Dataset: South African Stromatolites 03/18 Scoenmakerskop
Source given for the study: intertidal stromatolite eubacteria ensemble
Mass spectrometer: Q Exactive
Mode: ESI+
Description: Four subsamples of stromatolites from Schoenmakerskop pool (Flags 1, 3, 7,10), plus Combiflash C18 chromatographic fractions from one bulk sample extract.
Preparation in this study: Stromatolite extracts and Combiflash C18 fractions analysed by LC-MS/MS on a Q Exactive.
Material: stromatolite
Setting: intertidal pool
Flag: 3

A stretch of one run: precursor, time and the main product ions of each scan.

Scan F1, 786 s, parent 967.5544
<pre>
524.1842 3
525.1888 3
540.2099 3
551.2079 4
583.2316 100
627.2216 3
659.2481 18
691.2733 49
899.6381 5
967.5549 29
</pre>

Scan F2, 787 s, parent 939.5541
<pre>
447.2544 7
497.1820 14
514.2364 9
553.2207 29
556.1953 93
567.2397 8
570.2254 8
629.2291 100
661.2615 26
939.5599 28
</pre>

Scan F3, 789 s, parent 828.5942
<pre>
113.0596 4
329.2085 3
347.2195 27
459.2704 5
587.4249 4
685.5053 2
725.5214 6
741.5275 100
769.5125 3
</pre>

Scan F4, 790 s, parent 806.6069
<pre>
100.1122 5
144.1018 14
162.1127 4
236.1495 64
289.2150 4
482.3830 10
500.3940 16
506.3482 9
524.3582 28
788.6031 100
</pre>

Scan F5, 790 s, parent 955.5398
<pre>
555.1868 13
572.1907 35
583.2318 66
601.2400 26
627.2123 37
645.2161 39
659.2485 13
677.2572 100
819.5947 24
955.5333 52
</pre>

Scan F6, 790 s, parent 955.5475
<pre>
555.1888 13
572.1854 21
583.2321 75
601.2446 23
627.2143 31
633.2667 16
645.2175 36
659.2474 18
677.2559 100
819.5980 18
</pre>

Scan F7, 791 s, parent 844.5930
<pre>
140.0676 5
347.2193 38
387.2531 6
459.2678 5
699.5205 8
723.5171 100
727.5107 19
741.5266 8
757.5219 30
844.5884 29
</pre>

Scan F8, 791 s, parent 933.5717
<pre>
505.2229 5
531.2385 6
549.2507 7
561.2490 10
577.2448 54
595.2548 5
605.2414 14
637.2658 100
654.2682 5
655.2755 34
</pre>

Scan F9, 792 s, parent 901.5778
<pre>
485.2332 20
503.2443 10
515.2440 20
531.2398 54
559.2367 29
563.2726 66
581.2355 8
591.2615 100
622.2770 12
623.2811 75
</pre>

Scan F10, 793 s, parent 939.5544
<pre>
497.1811 15
514.2348 5
553.2217 5
556.1957 71
567.2348 7
569.2040 6
570.2245 7
629.2305 100
661.2576 12
939.5578 20
</pre>

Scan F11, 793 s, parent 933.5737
<pre>
531.2401 9
549.2502 9
561.2520 9
567.2576 5
577.2447 56
595.2518 7
605.2391 15
637.2661 100
654.2706 8
655.2770 35
</pre>

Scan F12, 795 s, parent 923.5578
<pre>
91.9032 8
537.2258 100
569.2131 33
581.2162 10
613.2451 11
645.2704 50
739.8864 6
753.7391 6
844.4066 5
923.5469 45
</pre>

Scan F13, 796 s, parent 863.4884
<pre>
91.9061 6
270.9858 10
329.0285 24
529.5125 4
583.2515 36
607.2532 22
636.2598 4
658.3530 4
842.1652 5
863.4933 100
</pre>

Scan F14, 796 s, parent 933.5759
<pre>
531.2451 6
549.2491 12
561.2472 7
577.2441 52
605.2374 10
637.2664 100
654.2667 6
655.2778 32
865.4910 9
915.5550 5
</pre>

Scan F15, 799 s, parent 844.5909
<pre>
91.9041 9
140.0684 11
347.2190 43
699.5197 8
705.5030 8
723.5162 100
727.5074 15
741.5250 14
757.5268 36
844.5903 27
</pre>

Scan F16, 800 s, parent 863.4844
<pre>
192.0667 4
270.9850 9
325.2117 5
329.0276 15
422.3063 4
464.0337 4
503.5400 4
583.2534 37
607.2549 18
863.4916 100
</pre>

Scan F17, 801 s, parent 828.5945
<pre>
91.9035 2
113.0599 3
329.2091 3
347.2200 21
459.2702 5
587.4269 5
725.5215 8
741.5276 100
769.5193 5
828.5947 25
</pre>

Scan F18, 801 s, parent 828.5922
<pre>
91.9036 3
113.0598 3
329.2090 4
347.2198 22
459.2725 4
587.4265 4
725.5248 7
741.5272 100
769.5219 4
828.5928 28
</pre>

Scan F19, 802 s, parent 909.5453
<pre>
91.9025 3
514.2352 18
539.2437 3
555.2363 6
556.2374 8
557.2524 100
601.2402 24
632.2598 11
633.2693 27
909.5469 37
</pre>

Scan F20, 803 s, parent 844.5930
<pre>
140.0678 9
197.0810 8
347.2194 42
699.5171 6
723.5181 100
727.5096 18
741.5281 9
757.5273 37
785.5202 7
844.5886 28
</pre>

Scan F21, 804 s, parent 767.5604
<pre>
91.9046 3
151.0741 2
195.0032 6
197.0809 14
197.7813 2
198.0854 2
199.0201 2
533.3542 2
591.5324 22
767.5646 100
</pre>

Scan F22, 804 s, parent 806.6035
<pre>
144.1018 17
162.1124 5
236.1495 78
289.2152 7
482.3823 13
500.3950 18
506.3489 13
524.3566 26
788.6032 100
806.5921 79
</pre>

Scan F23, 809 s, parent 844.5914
<pre>
91.9037 11
140.0681 12
329.2090 10
347.2191 41
699.5231 9
723.5172 100
727.5113 22
741.5210 15
757.5215 43
844.5900 21
</pre>

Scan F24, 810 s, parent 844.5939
<pre>
91.9024 8
140.0682 11
329.2097 9
347.2195 37
618.5104 10
723.5173 100
727.5098 16
741.5296 12
757.5222 36
844.5983 19
</pre>

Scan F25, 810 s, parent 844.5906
<pre>
91.9063 7
329.2094 6
347.2191 38
459.2730 8
699.5171 10
723.5179 100
727.5096 17
741.5302 12
757.5283 35
844.5907 27
</pre>

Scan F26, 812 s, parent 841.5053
<pre>
185.1846 3
353.2662 5
377.2667 13
441.4903 3
482.5470 4
584.1171 3
603.2761 6
609.7170 3
615.4961 100
841.5116 12
</pre>

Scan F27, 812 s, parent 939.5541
<pre>
497.1809 14
514.2335 5
537.2291 8
556.1955 86
569.2025 7
570.2224 7
585.2502 7
629.2292 100
661.2600 10
939.5597 24
</pre>

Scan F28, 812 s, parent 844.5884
<pre>
140.0680 9
282.2797 13
347.2190 38
664.6216 15
699.5205 11
723.5172 100
727.5089 26
741.5282 16
757.5225 28
844.5842 12
</pre>

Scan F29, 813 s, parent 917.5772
<pre>
503.2441 100
521.2557 34
547.2331 33
552.2744 32
565.2444 69
579.2599 82
607.2554 52
639.2825 77
885.5530 74
917.5682 54
</pre>

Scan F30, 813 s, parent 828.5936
<pre>
113.0596 4
329.2077 4
347.2197 20
459.2726 4
587.4263 5
725.5267 9
741.5274 100
769.5139 7
828.5940 26
</pre>

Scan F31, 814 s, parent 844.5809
<pre>
282.2778 18
347.2184 28
387.2525 8
664.6212 21
699.5139 8
723.5173 100
727.5107 14
741.5259 13
757.5228 28
844.5934 21
</pre>

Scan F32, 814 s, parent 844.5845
<pre>
91.9056 8
282.2798 21
300.2898 7
347.2197 37
664.6251 18
723.5170 100
727.5095 14
741.5276 12
757.5241 31
844.5895 22
</pre>

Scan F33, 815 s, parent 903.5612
<pre>
503.2435 64
521.2532 24
537.2490 72
538.2559 67
547.2344 28
565.2451 58
607.2572 46
625.2659 100
885.5555 38
903.5544 54
</pre>

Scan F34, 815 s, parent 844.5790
<pre>
264.2697 9
282.2788 16
347.2188 34
664.6252 36
682.6362 10
699.5147 10
723.5162 100
727.5126 19
741.5269 11
757.5250 32
</pre>

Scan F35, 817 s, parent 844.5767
<pre>
282.2785 24
347.2192 41
459.2721 12
618.5128 11
664.6232 42
723.5173 100
727.5123 24
741.5283 15
757.5190 38
844.5844 20
</pre>

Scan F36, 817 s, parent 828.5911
<pre>
113.0598 5
339.2895 15
347.2193 23
367.3220 12
459.2717 5
631.5645 8
725.5275 6
741.5275 100
769.5132 6
828.5939 23
</pre>

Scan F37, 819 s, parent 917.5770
<pre>
505.2224 6
521.2171 22
565.2464 6
579.2599 100
581.2394 10
607.2560 14
623.2485 7
638.2737 27
639.2814 93
917.5773 58
</pre>

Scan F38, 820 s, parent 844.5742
<pre>
264.2685 12
282.2793 24
300.2907 8
347.2193 42
664.6248 31
682.6350 9
723.5175 100
727.5128 19
741.5193 11
757.5212 29
</pre>

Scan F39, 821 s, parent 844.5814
<pre>
282.2792 16
347.2195 39
618.5165 12
664.6251 20
699.5112 10
723.5165 100
727.5125 16
741.5239 12
757.5219 27
844.5913 22
</pre>

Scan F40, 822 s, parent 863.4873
<pre>
91.9043 3
198.9646 2
270.9864 12
288.9972 2
301.7907 2
325.2108 4
329.0281 22
583.2524 43
607.2532 21
863.4912 100
</pre>

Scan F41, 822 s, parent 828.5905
<pre>
95.0855 5
339.2894 20
347.2193 23
367.3206 18
459.2700 6
631.5676 15
725.5247 7
741.5272 100
769.5192 6
828.5952 25
</pre>

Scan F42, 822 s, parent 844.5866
<pre>
140.0681 9
347.2190 36
618.5162 14
664.6260 9
699.5153 9
723.5170 100
727.5127 27
741.5276 18
757.5226 34
844.5931 21
</pre>

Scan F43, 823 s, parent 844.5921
<pre>
140.0681 7
347.2196 31
459.2733 7
618.5143 15
699.5133 8
723.5170 100
727.5117 20
741.5276 13
757.5223 35
844.5923 23
</pre>

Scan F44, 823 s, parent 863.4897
<pre>
198.9655 2
270.9861 12
286.9818 2
288.9951 4
301.2115 2
325.2118 3
329.0277 14
583.2528 34
607.2517 17
863.4921 100
</pre>

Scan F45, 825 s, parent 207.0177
<pre>
115.9641 100
116.9720 6
133.9746 36
138.9802 2
156.9906 8
165.1136 2
165.9912 7
184.0016 15
</pre>
